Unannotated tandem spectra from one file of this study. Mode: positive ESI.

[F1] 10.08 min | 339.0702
mz = [84.0799, 127.0720, 133.0868, 159.0924, 163.0052, 163.0374, 167.0724, 193.1066, 195.0867, 209.1045, 213.9781, 251.0076, 269.0692, 293.8889];
height = [7, 8, 6, 11, 12, 100, 10, 11, 8, 7, 10, 6, 8, 15];

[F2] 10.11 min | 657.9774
mz = [139.0717, 232.9846, 243.0019, 293.0220, 372.9794, 389.9474, 390.0007, 452.9349, 453.9355, 469.9052, 470.7011, 560.2793, 564.5242, 564.8281];
height = [12, 8, 14, 25, 95, 6, 8, 100, 8, 8, 14, 7, 26, 16];

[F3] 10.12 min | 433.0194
mz = [156.0741, 185.0093, 186.2190, 191.0989, 211.0034, 226.9648, 227.9699, 245.0021, 257.0763, 258.0710, 316.9189, 321.0340, 322.0365, 335.0134];
height = [18, 21, 44, 19, 18, 39, 28, 38, 63, 23, 19, 100, 17, 21];

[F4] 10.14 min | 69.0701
mz = [41.0385, 42.0349, 42.0661, 42.2880, 43.0419];
height = [81, 100, 3, 5, 20];

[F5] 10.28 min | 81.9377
mz = [41.0274, 42.0352, 53.0381, 54.0347, 54.0708, 67.0419, 67.0710];
height = [59, 43, 9, 100, 2, 58, 4];

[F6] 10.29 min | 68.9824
mz = [41.0387, 42.0334];
height = [100, 52];

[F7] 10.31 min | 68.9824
mz = [41.0388, 42.0348, 42.0633, 43.0188, 54.0335];
height = [34, 100, 2, 11, 3];

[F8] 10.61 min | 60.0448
mz = [42.0347, 43.0184, 44.0500, 44.0770, 44.2273, 44.5887, 45.0220, 45.0579];
height = [15, 23, 100, 1, 2, 2, 3, 59];

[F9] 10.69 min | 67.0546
mz = [40.0193, 41.0383, 41.5749, 41.6346, 67.0545];
height = [100, 58, 4, 4, 39];

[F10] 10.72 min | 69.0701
mz = [41.0400, 42.0337];
height = [100, 79];

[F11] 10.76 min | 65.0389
mz = [63.0234, 63.0518, 63.0660];
height = [100, 6, 3];

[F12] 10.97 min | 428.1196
mz = [58.0663, 129.1021, 145.0258, 177.0533, 189.1215, 208.1460, 224.1090, 240.1308, 252.1838, 298.1485, 324.0114, 353.2156, 358.1996, 399.1551];
height = [7, 13, 15, 100, 11, 7, 6, 12, 6, 6, 9, 21, 6, 6];

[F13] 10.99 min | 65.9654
mz = [65.9425, 65.9651, 65.9878, 66.0475];
height = [4, 100, 2, 30];

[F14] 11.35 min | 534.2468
mz = [110.0698, 149.0721, 211.1360, 221.1263, 239.1127, 249.1230, 270.1620, 287.0987, 340.1782, 368.1612, 386.1768, 470.9608, 516.2405, 534.2440];
height = [74, 32, 28, 29, 68, 60, 25, 86, 40, 33, 28, 25, 62, 100];

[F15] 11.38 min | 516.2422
mz = [70.0640, 102.0541, 129.1016, 175.1169, 213.0836, 272.1196, 287.1246, 324.7057, 383.2041, 384.6617, 401.2122, 402.2173, 416.0724, 516.2396];
height = [12, 8, 8, 8, 7, 7, 6, 5, 5, 8, 100, 7, 7, 69];

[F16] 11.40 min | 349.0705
mz = [84.9095, 97.9909, 119.0865, 132.1014, 137.0644, 141.0328, 188.0377, 200.0386, 230.0398, 242.0462, 252.1340, 259.0737, 260.0767, 274.0387];
height = [5, 24, 9, 6, 8, 8, 24, 8, 6, 13, 7, 100, 14, 15];

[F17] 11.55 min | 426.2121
mz = [44.0503, 56.0508, 86.0987, 101.0702, 110.0714, 143.1191, 167.0907, 173.0941, 195.0857, 201.1264, 232.1680, 391.6630, 408.1989, 426.2120];
height = [100, 8, 8, 7, 19, 10, 14, 8, 21, 25, 7, 8, 28, 27];

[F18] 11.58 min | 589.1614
mz = [213.1245, 287.1020, 325.0492, 325.0857, 325.1270, 361.0269, 407.1319, 457.2344, 488.0642, 501.6070, 525.7239, 545.1757, 559.2158, 589.1619];
height = [14, 56, 100, 16, 21, 15, 25, 42, 14, 22, 23, 30, 14, 39];

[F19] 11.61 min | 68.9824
mz = [41.0398, 41.0662, 42.0342, 42.2994, 55.8661];
height = [52, 1, 100, 12, 2];

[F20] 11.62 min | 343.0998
mz = [60.0551, 85.0267, 85.0836, 110.0691, 127.0755, 161.0567, 167.0668, 201.0954, 227.9709, 237.0253, 254.8093, 287.1767, 295.0966, 312.1477];
height = [8, 8, 10, 11, 12, 14, 100, 8, 7, 9, 7, 6, 8, 5];

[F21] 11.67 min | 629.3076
mz = [130.0601, 188.0390, 196.0744, 289.1563, 290.1622, 371.1302, 466.2617, 517.2219, 522.9610, 581.2811, 585.2682, 586.2509, 620.2041, 629.3081];
height = [15, 8, 7, 18, 15, 16, 8, 8, 7, 7, 42, 26, 20, 100];

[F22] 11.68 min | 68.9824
mz = [41.0034, 41.0399, 42.0339, 44.8002, 65.9653];
height = [54, 78, 100, 3, 15];

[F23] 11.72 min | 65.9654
mz = [65.9423, 65.9649];
height = [4, 100];

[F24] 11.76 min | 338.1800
mz = [45.0344, 83.0845, 102.0914, 158.1533, 193.0320, 193.0677, 199.8802, 248.0979, 249.0971, 250.0964, 295.0883, 302.1767, 306.1091, 338.1804];
height = [3, 4, 9, 20, 4, 5, 4, 3, 100, 4, 3, 3, 4, 25];

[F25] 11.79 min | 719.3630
mz = [148.9628, 186.0737, 255.1146, 283.1041, 344.1744, 370.9901, 428.0826, 518.1095, 582.3088, 629.1373, 639.9979, 672.1772, 703.3271, 719.3594];
height = [16, 3, 3, 15, 14, 20, 13, 9, 11, 13, 9, 14, 11, 100];

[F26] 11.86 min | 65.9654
mz = [40.0191, 51.9395, 56.9639, 65.9653];
height = [3, 15, 2, 100];

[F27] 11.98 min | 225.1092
mz = [67.0175, 82.9577, 84.0450, 84.0824, 100.9642, 109.0990, 122.9703, 136.9712, 137.9629, 143.0737, 153.0183, 166.0566, 171.0039, 207.1497];
height = [77, 44, 39, 34, 29, 31, 60, 66, 83, 37, 46, 100, 55, 57];

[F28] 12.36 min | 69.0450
mz = [41.0391, 41.1121, 42.0343, 52.0185, 52.9399, 65.9676, 69.0454];
height = [21, 2, 15, 15, 2, 4, 100];

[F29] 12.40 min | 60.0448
mz = [42.0354, 43.0192, 44.0133, 44.0504, 44.2440, 45.0579, 45.2630];
height = [2, 14, 4, 100, 3, 27, 1];

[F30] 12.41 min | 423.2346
mz = [72.0797, 129.1026, 195.0889, 209.1013, 239.1129, 240.1112, 249.1174, 259.1426, 261.0249, 263.0071, 271.1363, 296.1464, 352.2002, 360.1606];
height = [20, 18, 55, 21, 100, 17, 21, 22, 27, 20, 20, 21, 53, 17];

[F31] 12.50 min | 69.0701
mz = [41.0394, 42.0345, 42.0557, 51.0228, 60.7450];
height = [75, 100, 4, 27, 75];

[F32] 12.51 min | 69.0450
mz = [41.0402, 41.2548, 42.0338, 43.0424, 65.9638, 69.0447];
height = [46, 4, 35, 21, 19, 100];

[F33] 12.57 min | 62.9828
mz = [44.9778, 45.0182, 45.3632, 46.0167];
height = [84, 100, 29, 40];

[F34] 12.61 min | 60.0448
mz = [42.0341, 43.0181, 43.9837, 44.0140, 44.0499, 45.0580, 58.0658];
height = [15, 13, 2, 1, 100, 50, 4];

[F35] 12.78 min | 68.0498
mz = [41.0260, 41.0384, 42.9401, 51.9449, 68.0502];
height = [40, 71, 18, 11, 100];

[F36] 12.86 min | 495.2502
mz = [84.0815, 120.0793, 129.1016, 130.0863, 135.0006, 176.1077, 221.1277, 222.1261, 249.1218, 277.1184, 397.2018, 432.2036, 444.7264, 495.2547];
height = [18, 13, 25, 10, 8, 10, 100, 14, 13, 11, 9, 9, 11, 19];

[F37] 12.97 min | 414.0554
mz = [70.0653, 160.1321, 171.1110, 182.1120, 183.1452, 191.1263, 248.0107, 272.1337, 291.1013, 309.7822, 334.0965, 335.1011, 366.1744, 373.9898];
height = [15, 6, 4, 7, 8, 8, 12, 5, 4, 5, 100, 14, 5, 4];

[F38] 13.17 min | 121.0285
mz = [52.0363, 65.0578, 67.0479, 75.0205, 77.0335, 77.0574, 78.0616, 92.9213, 93.0542, 94.0609, 94.0913, 103.0741, 104.0784];
height = [2, 100, 10, 1, 1, 2, 2, 1, 21, 22, 1, 2, 1];

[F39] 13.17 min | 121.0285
mz = [65.0577, 67.0482, 79.0732, 93.0540, 94.0611];
height = [100, 9, 1, 21, 19];

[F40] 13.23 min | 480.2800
mz = [72.0992, 98.0798, 169.1532, 187.0922, 197.1488, 248.1614, 286.1986, 333.2173, 383.2488, 391.2516, 396.9520, 403.8083, 434.3019, 458.7324];
height = [8, 22, 16, 11, 10, 21, 21, 14, 100, 11, 15, 12, 9, 9];

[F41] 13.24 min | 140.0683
mz = [41.0525, 44.0661, 51.9572, 53.0180, 54.9657, 55.0350, 57.0498, 67.9537, 70.9606, 83.9499, 85.0305, 96.0992, 98.9572, 112.1353];
height = [13, 8, 18, 13, 100, 10, 14, 22, 19, 35, 14, 43, 9, 20];

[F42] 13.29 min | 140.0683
mz = [44.0394, 52.9643, 54.9658, 55.0040, 68.0070, 72.9615, 81.0740, 83.9500, 84.0998, 94.0855, 96.0995, 98.1166, 98.9915, 140.0716];
height = [22, 10, 100, 12, 14, 13, 15, 17, 14, 23, 58, 11, 14, 15];

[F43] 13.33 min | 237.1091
mz = [42.0633, 43.0704, 44.0666, 45.0690, 61.0600, 70.0840, 71.0314, 86.1164, 98.0099, 103.0747, 104.0886, 116.0905, 137.0450, 192.1317];
height = [35, 40, 96, 47, 42, 100, 52, 86, 46, 39, 36, 33, 34, 43];

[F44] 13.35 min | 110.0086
mz = [43.0338, 55.0470, 55.9526, 55.9992, 56.0674, 66.0384, 66.0538, 67.0573, 69.0016, 82.0726, 82.0849, 83.0809, 92.0706, 93.0648];
height = [11, 12, 37, 9, 48, 11, 18, 11, 100, 13, 14, 39, 13, 32];

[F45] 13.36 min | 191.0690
mz = [44.0667, 60.0639, 69.0906, 81.0888, 83.0818, 86.1172, 98.0104, 110.0936, 111.0962, 117.0920, 122.0935, 138.0862, 145.0870, 152.1046];
height = [23, 5, 8, 5, 6, 11, 5, 51, 5, 21, 11, 5, 100, 7];

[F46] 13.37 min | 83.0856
mz = [41.0558, 42.0513, 43.0588, 43.0700, 51.0284, 53.0575, 54.0507, 54.9649, 55.0725, 56.0676, 57.0310, 66.0523, 68.9689];
height = [25, 14, 31, 19, 9, 5, 13, 12, 97, 100, 2, 2, 3];

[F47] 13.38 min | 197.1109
mz = [60.0629, 70.0480, 83.0804, 84.0647, 86.1167, 87.0763, 95.0820, 109.0845, 110.0933, 121.0625, 122.0933, 124.1090, 134.0931, 152.1048];
height = [7, 7, 10, 28, 6, 10, 27, 12, 100, 6, 32, 14, 13, 20];

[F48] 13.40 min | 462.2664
mz = [86.1162, 110.0925, 129.1244, 130.0819, 158.1154, 166.0811, 167.0851, 175.1413, 191.1149, 220.1152, 235.1122, 262.1731, 444.2791, 445.2621];
height = [52, 100, 31, 24, 30, 50, 29, 72, 30, 27, 23, 44, 37, 36];

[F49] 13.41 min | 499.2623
mz = [70.0842, 86.1166, 87.0751, 112.1065, 115.1084, 255.1309, 272.1615, 316.2058, 369.1696, 414.1925, 422.2190, 472.2864, 482.2518, 483.2505];
height = [65, 83, 34, 54, 28, 31, 46, 26, 25, 100, 27, 23, 56, 24];

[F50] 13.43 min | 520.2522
mz = [110.0925, 166.0829, 197.1258, 209.1263, 219.1099, 225.1199, 243.1553, 278.1473, 332.1961, 407.1878, 449.2283, 461.2336, 462.2293, 475.2504];
height = [42, 20, 13, 40, 19, 65, 23, 30, 23, 23, 12, 100, 13, 15];

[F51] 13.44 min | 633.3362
mz = [157.1557, 185.1520, 197.1248, 225.1204, 226.1228, 296.1552, 322.2115, 364.2279, 381.2329, 381.2682, 409.2361, 520.2661, 569.1974, 605.3528];
height = [12, 13, 12, 100, 12, 59, 9, 10, 10, 18, 21, 25, 11, 58];

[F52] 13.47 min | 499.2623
mz = [44.0662, 86.1179, 112.1068, 147.0999, 158.1152, 175.1402, 255.1281, 271.1677, 272.1566, 309.1477, 381.1393, 414.1937, 465.2227, 482.2553];
height = [26, 53, 27, 35, 36, 27, 55, 33, 76, 28, 26, 100, 58, 49];

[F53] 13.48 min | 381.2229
mz = [86.1174, 110.0936, 136.1068, 166.0824, 173.1523, 179.1153, 195.1123, 197.1261, 208.0931, 209.1286, 225.1216, 278.1467, 296.1578, 297.1629];
height = [8, 19, 3, 6, 4, 4, 5, 10, 12, 5, 100, 17, 22, 4];

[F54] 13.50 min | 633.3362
mz = [84.0641, 208.0885, 225.1205, 263.1774, 278.1409, 296.1561, 350.2037, 422.9355, 474.2548, 492.2735, 520.2695, 578.2075, 605.3547, 606.3575];
height = [18, 11, 100, 10, 9, 45, 10, 13, 9, 16, 24, 10, 41, 20];

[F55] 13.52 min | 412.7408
mz = [44.0662, 86.1166, 110.0928, 158.1149, 175.1419, 223.1776, 225.1207, 229.1515, 234.1563, 251.1729, 260.1359, 278.1467, 296.1570, 333.7274];
height = [8, 18, 100, 8, 24, 17, 19, 11, 10, 10, 14, 15, 25, 21];

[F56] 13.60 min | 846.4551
mz = [265.0530, 376.1606, 543.2772, 690.3607, 734.1237, 752.4135, 786.4185, 787.4021, 793.3584, 812.3663, 828.4246, 840.2903, 844.5577, 846.4531];
height = [5, 5, 6, 17, 4, 5, 12, 4, 6, 3, 3, 7, 7, 100];

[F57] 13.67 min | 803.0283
mz = [103.0562, 129.1022, 162.0865, 419.0359, 526.7579, 545.2214, 580.7530, 720.3113, 749.1763, 756.3298, 765.7666, 786.3964, 797.6818, 803.0262];
height = [9, 15, 6, 9, 8, 6, 10, 11, 3, 25, 3, 4, 9, 100];

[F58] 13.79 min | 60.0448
mz = [42.0346, 43.0183, 44.0148, 44.0506, 45.0577];
height = [8, 28, 2, 100, 31];

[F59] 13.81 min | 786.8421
mz = [87.0551, 187.1064, 272.1756, 291.1270, 517.2078, 590.2535, 680.2778, 704.5151, 737.1805, 746.2883, 768.3165, 769.3491, 777.8403, 786.8411];
height = [14, 10, 13, 15, 13, 12, 13, 9, 17, 10, 11, 13, 11, 100];

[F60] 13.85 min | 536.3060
mz = [126.0530, 145.0453, 209.1016, 281.0459, 294.1795, 296.1355, 320.0167, 379.1699, 407.0303, 415.0392, 458.1543, 509.2723, 527.7551, 536.3035];
height = [55, 47, 62, 100, 67, 73, 49, 41, 76, 78, 42, 53, 45, 40];

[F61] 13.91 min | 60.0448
mz = [42.0346, 43.0187, 44.0132, 44.0506, 44.0750, 45.0573];
height = [9, 14, 5, 100, 2, 18];

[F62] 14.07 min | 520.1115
mz = [138.0653, 194.0790, 224.0563, 234.9883, 250.0142, 264.2667, 267.0124, 268.0447, 280.0226, 281.1172, 294.0006, 326.0283, 355.8434, 360.1505];
height = [11, 100, 13, 19, 57, 14, 30, 12, 77, 12, 13, 94, 15, 11];

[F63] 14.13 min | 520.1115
mz = [175.1467, 194.0793, 221.1131, 249.0025, 255.1405, 280.0230, 281.0454, 294.0002, 325.0875, 326.0312, 341.0186, 369.9939, 438.9646, 458.2208];
height = [36, 86, 23, 25, 17, 39, 25, 23, 21, 100, 22, 18, 18, 23];

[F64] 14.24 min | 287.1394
mz = [44.9793, 98.0608, 130.0630, 144.0790, 164.8686, 165.8736, 170.0601, 180.8695, 182.8806, 188.1415, 198.1827, 242.0755, 248.9978, 287.1417];
height = [30, 45, 25, 100, 97, 68, 57, 35, 36, 45, 29, 28, 31, 75];

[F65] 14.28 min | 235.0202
mz = [57.0351, 58.9967, 81.0348, 93.9363, 102.0535, 103.0386, 115.0550, 116.0167, 116.9639, 131.9945, 137.0434, 176.9071, 189.1469, 201.9474];
height = [13, 6, 8, 10, 6, 9, 7, 29, 10, 100, 7, 6, 11, 8];

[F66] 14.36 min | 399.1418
mz = [84.0801, 97.0748, 108.0791, 184.0940, 193.8981, 195.0355, 199.0176, 223.0925, 252.0941, 310.0312, 318.1155, 339.9672, 342.1061, 382.1328];
height = [6, 9, 7, 8, 7, 14, 20, 30, 100, 6, 8, 7, 36, 12];

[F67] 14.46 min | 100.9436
mz = [44.0504, 44.9917, 45.0335, 45.0521, 55.0554, 55.9347, 56.0570, 56.9428, 56.9666, 58.0291, 69.0350, 72.0812, 72.9372, 84.9377];
height = [11, 3, 1, 2, 12, 16, 2, 3, 4, 2, 2, 7, 100, 1];

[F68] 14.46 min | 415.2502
mz = [44.0492, 70.0665, 115.0848, 169.1331, 179.0884, 197.1279, 201.1227, 213.1574, 219.1324, 276.0614, 298.1724, 300.1859, 314.0750, 355.0635];
height = [26, 28, 25, 55, 17, 100, 36, 16, 76, 18, 18, 18, 19, 16];

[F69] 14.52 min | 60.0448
mz = [42.0339, 43.0174, 44.0215, 44.0501, 45.0575];
height = [3, 11, 3, 100, 28];

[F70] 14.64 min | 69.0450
mz = [41.0395, 42.0344, 49.9873, 50.9900, 55.9355, 69.0455];
height = [2, 60, 23, 8, 10, 100];

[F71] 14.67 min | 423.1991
mz = [62.9820, 84.0795, 129.0994, 166.0629, 181.1035, 192.0735, 209.1026, 248.1599, 256.1177, 301.1129, 308.1691, 352.1596, 401.2101, 423.1928];
height = [33, 29, 32, 61, 33, 56, 100, 48, 27, 26, 32, 42, 30, 48];

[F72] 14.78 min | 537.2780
mz = [72.0800, 140.0654, 149.0630, 208.0670, 225.0968, 281.0543, 282.0502, 289.1591, 296.1322, 409.2174, 426.2454, 445.2141, 448.2224, 537.2758];
height = [18, 15, 21, 16, 61, 27, 22, 17, 100, 31, 24, 19, 15, 74];

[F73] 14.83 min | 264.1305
mz = [43.0180, 69.0565, 70.0656, 71.0688, 104.0562, 116.0702, 120.0796, 132.0814, 148.9907, 159.0297, 163.0723, 177.0175, 197.1099, 246.1113];
height = [3, 2, 100, 32, 5, 4, 5, 2, 3, 3, 6, 3, 2, 4];

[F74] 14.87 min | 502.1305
mz = [84.0794, 163.9872, 212.0997, 231.1112, 236.0500, 294.0632, 295.0704, 314.0552, 360.0600, 367.1253, 381.1019, 422.1501, 466.1068, 484.1154];
height = [23, 24, 21, 100, 39, 25, 20, 27, 31, 20, 20, 20, 29, 87];

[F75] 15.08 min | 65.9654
mz = [40.0321, 65.9651];
height = [8, 100];

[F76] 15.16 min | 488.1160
mz = [188.0637, 235.1024, 241.0980, 300.1095, 317.1102, 318.1179, 319.1028, 321.0868, 331.0695, 349.0796, 350.0681, 395.7187, 452.0855, 453.0778];
height = [28, 21, 23, 23, 29, 100, 56, 63, 21, 61, 24, 21, 97, 28];

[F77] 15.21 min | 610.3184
mz = [127.0893, 155.0801, 269.0565, 286.1727, 323.0843, 354.1454, 355.0680, 356.0662, 456.2469, 488.9349, 535.2849, 553.2971, 557.6826, 610.3182];
height = [12, 12, 4, 13, 6, 4, 7, 7, 10, 4, 9, 6, 5, 100];

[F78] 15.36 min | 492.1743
mz = [222.0300, 226.0489, 227.0552, 237.1310, 239.1241, 264.2704, 276.0337, 299.1383, 300.1409, 376.0398, 377.0370, 425.9984, 426.7047, 450.2782];
height = [9, 43, 85, 11, 53, 9, 11, 100, 10, 10, 8, 11, 16, 14];

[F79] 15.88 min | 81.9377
mz = [41.0266, 41.0396, 42.0334, 42.0418, 54.0411, 62.9611, 67.0420, 80.0569];
height = [13, 21, 24, 25, 8, 9, 100, 2];

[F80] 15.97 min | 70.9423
mz = [41.0397, 42.0336, 43.0542, 44.0504, 44.0570, 53.0395, 53.9386, 53.9670, 68.0469, 70.9411];
height = [81, 14, 57, 100, 77, 53, 70, 6, 52, 59];

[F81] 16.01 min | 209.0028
mz = [109.0241, 137.0179, 137.0972, 138.1262, 139.0842, 145.0270, 147.0846, 151.0500, 153.0142, 162.0525, 162.9960, 165.0126, 181.0052, 190.9654];
height = [8, 33, 9, 6, 8, 16, 4, 5, 6, 8, 5, 100, 12, 8];

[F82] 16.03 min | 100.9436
mz = [41.0386, 44.0504, 55.0546, 55.9349, 56.0488, 56.0587, 56.9426, 56.9657, 58.0291, 72.0810, 72.9372, 72.9860, 83.0483, 83.9311];
height = [2, 9, 12, 15, 1, 2, 2, 4, 2, 2, 100, 1, 2, 2];

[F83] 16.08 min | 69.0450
mz = [41.0394, 42.0342, 42.2879, 43.0419, 43.0669, 54.0358, 69.0455];
height = [22, 36, 2, 43, 1, 1, 100];

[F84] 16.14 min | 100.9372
mz = [41.0386, 43.0175, 44.0503, 44.9975, 53.0385, 55.0543, 55.9350, 56.0583, 56.9423, 56.9643, 69.0693, 72.0806, 72.9372, 73.9382];
height = [1, 3, 11, 2, 1, 13, 35, 2, 6, 2, 2, 3, 100, 2];

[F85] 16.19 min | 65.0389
mz = [46.9883];
height = [100];

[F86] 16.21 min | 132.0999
mz = [41.0397, 44.0506, 45.9816, 46.9878, 62.9831, 67.9352, 77.0382, 86.0976, 88.0133, 90.9038, 90.9774, 99.9236, 117.0565, 117.0679];
height = [8, 7, 5, 9, 38, 100, 15, 7, 9, 29, 28, 5, 9, 7];

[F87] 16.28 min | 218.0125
mz = [56.9647, 81.0333, 82.0646, 85.9374, 91.0556, 92.0555, 111.0420, 112.0434, 132.9707, 132.9950, 159.0696, 173.1301, 176.9845, 199.1131];
height = [51, 7, 13, 7, 7, 17, 10, 8, 16, 100, 6, 7, 16, 11];

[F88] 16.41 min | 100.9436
mz = [44.0504, 45.0334, 53.0389, 55.0549, 55.9352, 56.9423, 56.9655, 68.9417, 72.0813, 72.9374, 72.9851, 73.0281, 73.0796, 100.9414];
height = [12, 1, 2, 14, 23, 5, 1, 2, 3, 100, 2, 2, 2, 2];

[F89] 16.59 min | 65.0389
mz = [55.6788, 55.7105, 63.0248];
height = [100, 3, 23];

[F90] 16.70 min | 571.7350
mz = [60.0441, 127.0478, 182.0798, 251.1021, 269.1114, 440.2466, 457.1797, 481.7059, 485.7068, 490.1931, 506.2148, 540.7078, 562.7287, 571.7336];
height = [11, 7, 25, 8, 7, 7, 9, 11, 25, 15, 7, 7, 12, 100];

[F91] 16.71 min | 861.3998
mz = [189.0806, 249.1241, 344.9551, 397.2080, 468.1603, 594.2870, 657.6385, 758.6656, 759.1624, 817.1031, 829.1121, 837.6724, 843.4029, 861.3928];
height = [14, 8, 6, 6, 13, 4, 5, 16, 10, 6, 12, 24, 10, 100];

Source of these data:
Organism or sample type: Homo sapiens
Acquired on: 6545 Q-TOF LC/MS
Data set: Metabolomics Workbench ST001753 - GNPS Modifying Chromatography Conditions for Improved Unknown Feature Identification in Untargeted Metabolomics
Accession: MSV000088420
